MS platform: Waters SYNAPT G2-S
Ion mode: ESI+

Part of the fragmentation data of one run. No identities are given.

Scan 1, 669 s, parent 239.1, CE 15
strong (>30%): 195.0 197.0 137.3 135.1 193.0 197.1 155.1 98.0 135.0 197.1 94.8 165.0 179.1
medium (5-30%): 189.0 222.1 166.1 181.1 239.2 213.1 75.0 154.1 226.1 69.2 108.0 145.1 225.0 142.2 71.1 216.0 196.0 220.1 171.1 136.0 161.1 157.0 167.0

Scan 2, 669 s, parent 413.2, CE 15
strong (>30%): 209.1 179.1 396.4 253.1 175.0 372.2 294.0 295.1 413.3 149.1 139.0 195.0 255.1 198.1 75.0 398.1 401.0 408.9 216.1 373.2 413.4
medium (5-30%): 279.0 222.2 354.2 115.0 268.2 335.2 368.0 81.1 352.2 211.1 109.0 209.1 267.8 183.1 269.8

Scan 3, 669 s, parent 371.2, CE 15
strong (>30%): 179.0 195.0
medium (5-30%): 119.0 237.1 255.1 197.1 221.1 137.0 121.0 339.2 219.1 213.1 119.1 239.1 75.0
weak (<5%): 153.0 297.1 105.0 159.1 235.1 137.1 135.1 273.1 193.1 131.0 135.0 121.0 91.1 209.1 357.2 181.0 191.1 267.0 135.0 297.1

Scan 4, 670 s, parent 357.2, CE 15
strong (>30%): 179.0 119.0 195.0 180.0 255.1 64.5
medium (5-30%): 121.0 297.1 220.1 219.1 357.3 181.1 196.0 135.1 142.1 325.2 120.0 178.0 297.2 181.0 91.1 75.0 121.0 237.1 197.0 237.1 210.1 238.1 119.1 326.2 137.0 116.1 311.7 238.1 198.1 147.1

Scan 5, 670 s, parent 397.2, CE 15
strong (>30%): 179.0 397.2 195.0 119.0 197.1
medium (5-30%): 180.1 121.0 237.1 75.0 219.1 255.1 137.0 221.1 172.2 119.1 213.1 196.0 137.0 356.3
weak (<5%): 171.0 239.1 105.0 120.0 91.1 297.1 214.1 335.1 397.3 382.9 255.1 339.2 162.1 256.1 315.1 133.0 273.1

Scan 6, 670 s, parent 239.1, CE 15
strong (>30%): 197.0 179.0 193.0 119.0 197.1 195.0 135.0 198.0 181.0 197.0 195.0 180.1 121.1
medium (5-30%): 179.0 193.0 216.1 211.0 197.1 136.0 179.0 116.0 145.1 196.0 215.0 105.0 165.1 95.1 226.1 179.0 61.8 129.1 138.0 145.1 197.0 195.0 137.1

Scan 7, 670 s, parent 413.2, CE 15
strong (>30%): 131.1 101.0 210.1 357.2 200.2 227.4 351.2 179.0 295.0 413.3 135.0 358.9 297.0 293.1 177.0 119.0 195.0 245.1 235.2 101.0 171.1 211.1 219.1 240.2 313.1
medium (5-30%): 213.0 223.2 252.1 214.0 307.1 356.3 275.2 372.2 179.4 213.1 156.0

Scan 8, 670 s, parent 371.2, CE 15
strong (>30%): 179.0 195.0 119.0
medium (5-30%): 237.1 197.1 121.0 255.1 221.1 137.0 119.1 219.1 239.1 339.2 105.0
weak (<5%): 297.1 75.0 193.1 213.1 135.1 91.1 153.0 159.1 137.1 357.2 180.1 135.0 195.1 295.1 267.0 191.0 135.0 119.1 199.9 273.1 179.4 355.1

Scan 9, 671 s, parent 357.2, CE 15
strong (>30%): 179.0 195.0 119.0
medium (5-30%): 135.1 180.0 219.1 196.0 120.0 79.0 121.0 255.1 237.1 193.1 105.0 266.0 198.1 181.0 75.0 347.0 350.8 81.8 297.1 234.6 346.9 142.1 325.2 255.8 110.2 76.8 82.9 160.1 260.0 132.1 197.1 209.0 71.3

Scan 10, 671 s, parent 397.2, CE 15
strong (>30%): 179.0 195.0 397.2 119.0
medium (5-30%): 197.1 121.0 180.0 255.1 237.1 120.0 297.1 181.0 239.1 310.0 265.6 219.1 127.0 224.9 213.1 219.1 196.0 75.0 121.1
weak (<5%): 121.0 273.1 107.6 309.6 236.1 135.1 119.1 137.0 211.2 381.3 77.0 129.1 193.1

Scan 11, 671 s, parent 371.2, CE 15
strong (>30%): 179.0 195.0 119.0
medium (5-30%): 237.1 197.1 221.1 121.0 137.0 255.1 219.1 339.2 119.1 75.0
weak (<5%): 193.1 159.1 105.0 213.1 357.2 213.1 239.1 135.0 297.1 91.1 145.1 135.1 153.0 235.1 137.1 191.1

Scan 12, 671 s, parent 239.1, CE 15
strong (>30%): 193.0 180.0 179.0 197.0 195.1 198.1
medium (5-30%): 180.1 113.1 226.1 91.1 135.1 157.0 216.1 165.1 165.1 115.0 128.1 135.0 183.0 239.2 182.1 116.0 171.0 206.9 55.1 79.1 164.2 141.1 139.1 105.0 181.0 196.0 213.1 138.1 164.0 225.1

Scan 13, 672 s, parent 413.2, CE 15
strong (>30%): 171.1 255.3 282.1 398.4 91.1 390.6 176.0 179.0 351.2 297.1 400.9 162.0 325.6 413.2 175.0 194.0 115.0 267.0 315.0 107.1 280.3 214.0 228.1 245.7 191.1 343.3 413.4
medium (5-30%): 393.8 117.1 229.2 252.1 257.1 333.2 207.1 387.5 306.1

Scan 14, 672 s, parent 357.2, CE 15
strong (>30%): 179.0 195.0
medium (5-30%): 119.0 255.1 193.1 152.4 75.0 137.0 105.0 325.2 121.0 119.1 242.4 196.0 180.0 200.0 245.1 255.2 131.1 182.0 213.1 242.1 158.1 181.1 115.1 145.1 214.1 135.1 115.1 159.1 297.1 135.0 199.1 225.0
weak (<5%): 122.0 197.1

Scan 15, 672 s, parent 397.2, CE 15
strong (>30%): 179.0 397.2 195.0
medium (5-30%): 119.0 197.1 237.1 255.1 181.0 121.0 196.0 219.1 221.1 105.0 213.1 119.1 137.0 237.1
weak (<5%): 180.0 180.1 120.0 221.1 119.0 91.1 175.1 250.1 137.0 397.2 75.0 256.1 198.1 213.1 225.2 214.1 199.1 147.1 339.2

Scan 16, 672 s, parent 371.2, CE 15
strong (>30%): 179.0 195.0 119.0
medium (5-30%): 237.1 197.1 121.0 221.1 137.0 219.1 119.1 255.1 239.1 339.2 75.0 213.1
weak (<5%): 159.1 91.1 135.0 105.0 357.2 193.1 235.1 135.1 273.1 137.1 295.1 105.0 154.0 195.1 153.0 223.1 267.0 255.1 137.0 180.0

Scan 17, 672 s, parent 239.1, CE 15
strong (>30%): 179.0 135.0 197.0 179.0 119.0 199.1 179.0 197.0 91.1 180.0 117.1
medium (5-30%): 173.1 154.0 57.4 209.1 174.2 118.0 193.0 129.1 135.1 136.1 214.1 166.1 123.0 162.9 167.0 183.1 81.1 194.2 115.1 195.0 90.8 109.0 181.0 193.0 212.0

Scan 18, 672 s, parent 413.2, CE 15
strong (>30%): 356.3 413.2 121.0 271.1 195.0 135.0 195.2 223.1 93.1 207.1 225.2 339.2 249.8 149.1 349.3 181.1 345.2 327.0 394.4 293.1 63.1 195.0 175.0 369.0 173.0 128.7 176.0 293.0 413.3 274.1 397.6 293.1 105.0 195.0 326.3 179.1

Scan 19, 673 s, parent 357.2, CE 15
strong (>30%): 179.0 195.0 119.0
medium (5-30%): 255.1 219.1 121.0 213.1 196.0 256.1 137.0 219.9 312.7 122.0 180.0 244.9 167.5 196.1 197.1 185.5 81.8 137.0 178.0 137.0 55.2 157.5 55.1 255.2 159.1 325.2 198.1 50.7 309.5 255.1 115.1 118.4 194.3

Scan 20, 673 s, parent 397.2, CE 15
strong (>30%): 179.0 397.2 195.0 119.0
medium (5-30%): 137.0 180.1 119.1 219.1 255.1 237.1 121.0 75.0 197.1 256.1 221.1 237.1 339.2 197.1 239.1 222.1 195.4 257.1 397.3 196.0 198.1
weak (<5%): 181.0 181.0 91.1 297.1 310.1 133.0 53.0 239.1 381.3 290.0 180.4

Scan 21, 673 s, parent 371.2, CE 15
strong (>30%): 179.0 195.0 119.0
medium (5-30%): 237.1 197.1 121.0 255.1 221.1 137.0 339.2 119.1 219.1 75.0 239.1 91.1 193.1
weak (<5%): 105.0 213.1 235.1 357.2 297.1 355.1 135.1 153.0 135.0 273.1

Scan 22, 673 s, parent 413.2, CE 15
strong (>30%): 179.0 229.6
medium (5-30%): 221.0 147.1 413.2 237.1 295.2 300.2 185.1 161.1 311.1 105.1 195.0 253.1 231.1 256.1 269.7 113.0 257.9 265.2 286.6 257.1 243.1 171.1 151.0 394.4 406.3 254.1 119.3 67.1 147.0 150.1 249.4 320.8 238.9 333.2

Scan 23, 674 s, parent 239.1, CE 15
strong (>30%): 197.0 195.0 210.1 181.1 135.0 107.1 165.0 195.0 199.1 154.1 182.9 179.0 197.1 75.0 91.1 153.0 133.1 77.0 137.1 211.0 180.0 77.6 151.0 88.0 196.0 183.1 183.1 135.0 179.0 224.4 115.9 98.6 121.0 171.1 211.1 154.2

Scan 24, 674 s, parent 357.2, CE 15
strong (>30%): 179.0 195.0 119.0
medium (5-30%): 180.1 121.0 137.0 196.0 181.0 255.1 235.1 357.3 119.1 219.1 75.0 119.0 328.0 197.1 120.0 221.1 184.2 145.1 133.1 122.0
weak (<5%): 208.0 99.1 199.0 265.2 340.4 91.1 128.0 168.1 241.0 255.2 199.1 119.0 127.6

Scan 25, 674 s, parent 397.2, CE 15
strong (>30%): 179.0 397.2 195.0 119.0 197.1
medium (5-30%): 119.1 237.1 221.1 137.0 121.0 196.0 75.0 181.0 255.1 219.1 147.1 180.0 198.1 255.1 235.1 193.1 213.1 357.2 297.1 99.0 239.1
weak (<5%): 135.1 239.1 293.1 96.1 123.0 157.2 183.0 226.9 121.0 153.0

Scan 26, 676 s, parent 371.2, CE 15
strong (>30%): 179.0 195.0
medium (5-30%): 119.0 197.1 237.1 121.0 255.1 219.1 137.0 221.1 213.1 91.1 239.1 159.1 75.0
weak (<5%): 119.1 339.2 193.1 213.1 137.1 239.1 339.2 235.1 105.0 135.0 229.2 177.0 287.1 217.1 255.1 350.5 153.0 327.8 268.0 194.5 133.0

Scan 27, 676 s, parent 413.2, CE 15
strong (>30%): 179.0 195.0 155.2 382.1 220.1 293.1 251.1 209.3 84.1 137.0 105.0
medium (5-30%): 176.0 131.6 227.8 413.2 145.1 254.1 219.1 289.1 294.1 413.3 272.0 119.0 209.1 359.2 180.1 255.1 197.1 230.1 362.5 372.9 395.4 180.9 105.0 180.0 101.1

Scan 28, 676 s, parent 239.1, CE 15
strong (>30%): 121.0 179.1 142.1 181.0 92.1 93.1 223.1 196.0 141.1 181.0 148.0 193.0 115.1 119.0 180.0 171.1
medium (5-30%): 152.1 81.1 129.1 183.1 195.0 166.0 184.1 193.0 183.1 185.2 117.1 111.0 211.1 210.1 197.1 197.0 239.3 97.1 185.1 197.0

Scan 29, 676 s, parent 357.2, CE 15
strong (>30%): 179.0 195.0
medium (5-30%): 180.1 119.0 255.1 113.1 75.0 219.1 197.1 152.9 295.1 198.1 197.1 216.6 180.0 181.0 217.9 104.1 87.0 119.1 237.1 293.3 220.1 209.0 249.4 110.1 58.6 195.0 214.1 154.7 195.0 193.1 105.0 213.1 185.1 118.4

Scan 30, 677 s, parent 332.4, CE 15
strong (>30%): 332.4 240.3
medium (5-30%): 91.1 241.3
weak (<5%): 195.0 218.1 197.0 231.0 92.1 332.5 303.2 234.1 213.1 273.3 293.2 289.1 315.2 314.3 173.0 204.1 246.8 195.0 156.0 188.9 134.0 150.8 195.1 329.0 273.0

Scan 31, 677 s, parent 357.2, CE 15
strong (>30%): 179.0 195.0
medium (5-30%): 119.0 197.1 120.0 255.1 121.0 180.0 137.0 180.1 165.9 196.0 219.1 237.1 193.1 357.3 185.1 325.2 228.5 165.6
weak (<5%): 238.1 197.1 230.1 214.1 249.1 158.1 238.7 119.1 357.3 213.1 132.1 202.9 266.9 133.1 121.1 181.0

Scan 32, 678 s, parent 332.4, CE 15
strong (>30%): 332.4 240.3
medium (5-30%): 91.1 241.3 241.3
weak (<5%): 195.0 213.0 125.0 187.0 251.5 233.1 91.2 58.1 183.9 193.0 194.0 76.9 181.0 130.9 152.9 133.0 225.0 332.7 99.0 177.1 216.1 175.1 241.0 273.0 155.1 223.2 250.9 292.3 116.1 206.0 214.0

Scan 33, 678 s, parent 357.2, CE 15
strong (>30%): 179.0 195.0 255.1 119.0
medium (5-30%): 180.0 181.0 75.0 121.0 197.0 235.1 196.0 219.1 135.1 197.1 52.7 137.0 287.7 113.2 196.9 121.0 61.0 235.1 319.6 95.0 97.2 74.8 213.1 237.1 312.8 142.1 316.0 110.8 298.3 53.2 117.1 237.1

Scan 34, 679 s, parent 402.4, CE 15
strong (>30%): 283.3
medium (5-30%): 402.4 284.3
weak (<5%): 285.3 251.1

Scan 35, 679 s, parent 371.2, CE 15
strong (>30%): 179.0 195.0 119.0
medium (5-30%): 197.1 121.0 237.1 137.0 255.1 119.1 219.1 221.1 75.0 339.2 213.1 193.1 239.1 91.1
weak (<5%): 297.1 135.1 159.1 357.2 105.0 235.1 137.1 135.0 209.1 357.2 239.1 195.1 105.0 153.0 195.4 135.0 273.1 181.0

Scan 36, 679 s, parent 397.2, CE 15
strong (>30%): 179.0 397.2 195.0
medium (5-30%): 119.0 197.1 180.0 237.1 221.1 196.0 137.0 121.0 137.0 75.0 255.1 181.0 340.2 239.1 357.2 213.1 91.1 198.1 297.1 311.3 120.0
weak (<5%): 219.1 197.0 85.0 193.1 181.1 174.0 339.2 147.1 339.2 199.1 220.1 238.1

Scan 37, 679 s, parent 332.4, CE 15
strong (>30%): 332.4 240.3
medium (5-30%): 91.1 195.0 241.3
weak (<5%): 107.1 188.9 290.2 277.6 186.1 194.0 229.2 274.2 254.2 218.3 251.0 332.3 178.9 207.1 116.9 332.7 188.6 268.1 240.9 98.0 160.1 212.3 197.9 91.3 118.0 248.1 193.0 133.1 156.2 157.1 105.0

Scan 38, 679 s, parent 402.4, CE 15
strong (>30%): 283.3
medium (5-30%): 284.3 402.4
weak (<5%): 179.0 135.0 285.3 250.1 237.1

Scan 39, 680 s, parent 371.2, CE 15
strong (>30%): 179.0 195.0 119.0
medium (5-30%): 237.1 197.1 121.0 219.1 137.0 255.1 221.1 339.2 119.1 213.1 239.1 105.0 75.0 91.1
weak (<5%): 159.1 357.2 297.1 135.0 193.1 135.1 235.1 153.0 165.0 181.0 295.1 161.1 137.1 356.1 145.1 161.1 251.1 105.1 267.0

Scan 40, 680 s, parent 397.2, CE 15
strong (>30%): 179.0 397.2 195.0 237.1 197.1 119.0 121.0
medium (5-30%): 221.1 255.1 180.1 137.0 219.1 196.0 75.0 239.1 213.1 119.1 198.1 120.0 339.2 85.0 238.1
weak (<5%): 181.0 239.1 214.1 199.1 257.1 397.3 123.0 355.2 256.1 297.1 210.1 193.1 120.1 170.2
